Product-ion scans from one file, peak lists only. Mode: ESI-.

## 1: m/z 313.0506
<pre>
223.0213;3.5
175.0410;3.5
166.9888;3.5
132.0367;59.9
115.0114;7.0
91.0154;13.8
89.0307;100.0
74.9888;7.0
73.0251;7.0
72.0072;10.5
59.0088;7.0
41.9946;3.5
</pre>

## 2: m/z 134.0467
<pre>
107.0358;11.9
92.0209;9.7
80.9618;100.0
79.9538;53.6
73.0252;3.2
65.0185;3.2
65.0084;3.2
59.0121;3.2
</pre>

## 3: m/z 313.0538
<pre>
285.0769;15.6
253.2144;15.6
249.1253;15.6
241.0776;30.9
221.1482;30.9
221.1336;46.5
203.1249;15.6
201.1103;15.6
191.1260;30.9
174.0957;15.6
162.1029;30.9
135.0574;15.6
128.0690;30.9
122.0663;15.6
121.0531;15.6
108.0542;15.6
98.0573;30.9
91.0209;100.0
82.0714;15.6
74.9877;15.6
</pre>

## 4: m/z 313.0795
<pre>
91.0198;100.0
74.9878;21.1
</pre>

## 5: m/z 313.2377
<pre>
165.0529;100.0
147.0435;67.1
119.0456;10.2
103.0514;12.9
91.0196;15.4
74.9877;5.8
72.9892;4.7
</pre>

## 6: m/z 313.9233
<pre>
277.8833;8.9
271.0129;3.5
270.0091;12.0
238.8887;6.6
233.9509;24.3
215.9421;15.1
197.9570;3.5
176.9282;5.8
175.9461;3.5
174.9482;4.6
158.9228;100.0
137.9669;3.5
136.9569;5.8
135.9800;13.9
92.0194;3.5
91.0181;8.1
78.9569;51.8
74.9900;3.5
61.9866;11.6
59.0098;4.6
</pre>

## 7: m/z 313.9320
<pre>
166.0545;100.0
165.0544;95.7
148.0453;74.2
147.0415;79.0
126.9028;31.5
120.0485;8.0
119.0468;11.4
104.0563;12.3
103.0512;12.2
91.0194;5.6
72.9915;19.5
</pre>

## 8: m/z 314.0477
<pre>
298.0436;8.1
254.2133;8.1
251.0556;8.1
224.0326;8.1
221.0543;16.2
193.0471;8.1
174.0402;8.1
174.0106;8.1
138.0164;8.1
134.0240;24.3
124.0054;16.2
113.0309;16.2
94.0208;8.1
92.0141;16.2
91.0195;58.1
74.9877;24.3
61.9866;100.0
59.0099;40.6
46.9939;24.3
41.9974;16.2
</pre>

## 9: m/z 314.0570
<pre>
184.0493;33.6
179.0549;66.4
179.0174;33.6
153.0359;100.0
136.0507;33.6
136.0441;33.6
130.0471;33.6
122.0293;33.6
110.0307;33.6
91.0183;66.4
74.9865;33.6
46.9968;33.6
41.9956;66.4
</pre>

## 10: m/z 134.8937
<pre>
99.9223;100.0
93.0330;15.9
92.0249;31.4
74.9840;15.9
</pre>

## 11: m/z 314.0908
<pre>
224.0728;11.5
206.0651;4.7
196.0788;4.7
182.0620;9.4
181.0732;9.4
178.0689;4.7
154.0704;9.4
153.0759;4.7
134.0258;93.2
119.0334;4.7
92.0223;4.7
92.0169;9.4
91.0197;21.5
89.0216;6.8
74.9866;6.8
71.0072;4.7
61.9845;11.5
59.0100;6.8
46.9930;100.0
41.9975;4.7
</pre>

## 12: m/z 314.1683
<pre>
311.1706;100.0
185.0080;5.7
183.0078;6.3
</pre>

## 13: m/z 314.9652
<pre>
255.2341;100.0
198.9531;70.2
71.0106;4.4
59.0109;9.1
</pre>

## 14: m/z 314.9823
<pre>
255.2304;100.0
91.0184;3.3
59.0111;4.1
</pre>

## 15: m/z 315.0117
<pre>
255.2321;100.0
242.8693;11.5
224.8565;4.6
198.9513;6.9
96.9670;4.6
78.9545;11.5
</pre>

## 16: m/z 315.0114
<pre>
255.2319;100.0
253.2141;3.9
225.0226;3.9
223.0213;5.9
167.0596;62.0
166.0564;23.5
165.0527;56.0
157.1239;5.9
157.1169;7.9
149.0440;17.9
148.0454;22.4
147.0434;76.7
126.9077;5.9
121.0561;3.9
120.0471;3.9
119.0531;5.9
104.0550;3.9
103.0499;9.8
93.0126;3.9
91.0208;5.9
74.9888;3.9
72.9880;3.9
61.9866;3.9
59.0109;11.3
</pre>

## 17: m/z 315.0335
<pre>
255.2308;100.0
135.0269;7.0
59.0101;13.3
</pre>

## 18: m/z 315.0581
<pre>
297.0441;10.7
281.0168;11.7
264.9794;8.2
255.2343;7.6
225.0037;5.1
223.0256;100.0
149.0081;7.6
91.0195;5.2
74.9888;4.5
59.0120;3.2
</pre>

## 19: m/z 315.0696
<pre>
255.2349;35.8
252.0709;3.4
192.0508;71.5
162.0390;3.4
147.0302;7.2
61.9845;100.0
59.0089;4.0
</pre>

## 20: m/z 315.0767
<pre>
291.1877;3.5
278.8784;4.8
276.8765;3.5
255.2321;100.0
223.0236;4.4
93.0140;6.5
91.0182;36.0
74.9877;7.3
59.0110;7.9
</pre>

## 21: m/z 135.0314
<pre>
133.0125;3.9
106.0251;3.9
92.0222;100.0
66.0065;19.7
65.0117;58.4
64.0032;3.6
</pre>

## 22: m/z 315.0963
<pre>
315.0928;3.0
297.0780;3.0
255.2299;100.0
242.0742;4.1
172.9536;5.0
167.0452;4.1
154.9439;3.0
152.0273;5.0
150.0118;4.1
128.0293;3.0
91.0182;3.0
59.0110;21.0
</pre>

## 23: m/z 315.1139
<pre>
255.2345;100.0
253.2123;4.0
237.0495;3.0
223.0238;9.9
167.0598;5.6
166.0585;5.3
165.0548;16.7
149.0460;4.0
148.0473;5.3
147.0419;13.1
59.0110;9.8
</pre>

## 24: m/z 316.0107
<pre>
298.0482;15.8
282.0124;31.7
265.9965;3.8
265.9805;18.3
256.2370;10.3
255.2475;3.8
255.2251;5.8
226.0191;5.8
226.0022;7.7
225.0057;5.8
224.0302;100.0
223.0318;55.9
182.0425;30.3
150.0047;3.8
149.0063;7.7
138.0542;33.9
108.0454;5.8
92.0207;5.8
91.0168;7.7
61.9866;7.7
59.0098;9.6
</pre>

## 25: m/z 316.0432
<pre>
281.2460;4.5
256.2380;100.0
255.2217;9.0
224.0186;4.5
204.0303;27.8
200.0220;9.0
187.0424;4.5
160.0379;73.3
61.9824;4.5
59.0101;13.5
</pre>

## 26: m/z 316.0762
<pre>
298.0531;17.1
284.0069;4.3
282.0219;8.5
282.0078;4.3
256.2325;37.5
255.2296;17.1
226.0276;17.1
226.0086;8.5
225.0226;8.5
224.0303;48.3
223.0255;21.3
218.1185;4.3
209.9720;4.3
158.0273;4.3
150.0030;4.3
149.0063;8.5
116.9225;4.3
93.0153;17.1
92.0166;31.9
91.0181;100.0
79.9524;4.3
76.9834;12.8
75.9846;4.3
74.9875;21.3
61.9865;76.6
59.0109;21.3
45.9894;4.3
</pre>

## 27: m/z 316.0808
<pre>
256.2372;100.0
255.2298;13.7
226.0319;3.5
176.0374;6.9
164.9807;3.5
153.0305;3.5
148.0694;3.5
148.0625;13.7
129.0154;3.5
94.9808;3.5
93.0167;3.5
61.9821;3.5
59.0077;3.5
57.9722;3.5
41.9973;3.5
</pre>

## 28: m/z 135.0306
<pre>
135.0282;5.3
133.0126;3.5
106.0266;3.2
92.0223;100.0
66.0065;20.6
65.0118;61.5
64.0033;3.5
</pre>

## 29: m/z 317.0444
<pre>
165.0532;13.5
147.0421;13.5
125.0326;100.0
59.0111;4.4
</pre>

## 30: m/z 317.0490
<pre>
257.2427;100.0
256.2289;25.3
255.2282;76.1
225.0064;25.3
188.0395;25.3
160.0307;25.3
151.0484;25.3
147.0234;50.7
129.0141;25.3
127.0472;25.3
115.0012;50.7
97.0225;76.1
87.0079;100.0
83.0481;25.3
72.9918;100.0
71.0097;100.0
59.0122;100.0
43.0137;50.7
</pre>

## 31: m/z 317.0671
<pre>
255.2281;5.3
110.0352;100.0
67.0284;3.1
41.9956;7.8
</pre>

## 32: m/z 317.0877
<pre>
299.0812;50.0
257.2489;50.0
257.2354;100.0
256.9542;100.0
255.2299;100.0
244.8741;100.0
237.8622;100.0
236.8722;100.0
218.8487;50.0
216.8524;50.0
199.0563;50.0
129.0919;50.0
127.0327;50.0
116.9272;50.0
96.9573;50.0
83.0415;50.0
78.9595;100.0
59.0110;50.0
</pre>

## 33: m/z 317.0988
<pre>
165.0527;17.6
147.0433;17.8
125.0322;100.0
103.0513;3.8
59.0109;6.4
</pre>

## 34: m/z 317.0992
<pre>
165.0527;17.6
147.0433;17.8
125.0322;100.0
103.0513;3.8
59.0109;6.4
</pre>

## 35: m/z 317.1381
<pre>
299.0275;4.6
298.9135;9.1
294.1829;4.6
257.2350;9.1
256.9651;9.1
256.2302;4.6
255.2318;100.0
233.0482;4.6
229.1558;62.7
223.0233;4.6
194.8993;4.6
116.9225;9.1
83.0477;9.1
59.0108;9.1
</pre>

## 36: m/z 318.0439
<pre>
311.1630;13.0
281.9564;6.5
261.0933;6.5
258.2469;19.4
257.2311;6.5
256.2285;100.0
225.0061;6.5
214.9087;6.5
179.0286;6.5
177.8834;6.5
174.0163;13.0
173.9959;19.4
166.0585;6.5
165.0476;6.5
160.0411;19.4
152.0309;6.5
147.0419;6.5
126.0307;13.0
125.0325;13.0
98.9360;6.5
96.9602;6.5
96.9533;6.5
96.0217;25.9
89.0203;32.4
83.9942;6.5
64.9496;13.0
61.9856;91.4
59.0121;13.0
</pre>

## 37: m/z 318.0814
<pre>
236.0717;7.7
214.0353;3.9
192.0523;100.0
165.0403;3.9
147.0282;3.9
105.0133;3.9
96.9532;7.7
61.9844;58.4
59.0088;3.9
</pre>

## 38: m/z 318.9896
<pre>
318.9921;13.6
300.9668;27.3
300.9084;13.6
282.9581;67.0
274.8768;13.6
258.9166;13.6
256.9585;13.6
222.9941;13.6
201.0723;13.6
187.0609;13.6
169.0858;13.6
160.9687;13.6
151.0703;13.6
138.9789;13.6
125.0966;13.6
96.9641;27.3
78.9569;27.3
78.9494;13.6
59.0109;27.3
42.9970;100.0
</pre>

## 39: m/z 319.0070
<pre>
301.0591;12.1
301.0105;12.1
289.0009;36.2
288.9865;24.1
257.0123;12.1
245.0099;36.2
242.9828;12.1
242.9522;12.1
201.0145;50.0
176.9617;12.1
169.9607;12.1
169.0164;12.1
145.0578;12.1
141.0090;12.1
139.0053;12.1
139.0004;36.2
127.0484;12.1
96.9655;12.1
78.9544;12.1
61.9810;12.1
59.0120;100.0
57.0286;12.1
42.9952;24.1
</pre>

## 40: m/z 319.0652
<pre>
301.0643;5.8
282.9511;5.8
245.0036;5.8
178.9871;5.8
145.0546;5.8
138.9955;100.0
136.9651;5.8
96.9559;5.8
78.9545;11.7
73.0275;17.5
59.0088;11.7
</pre>
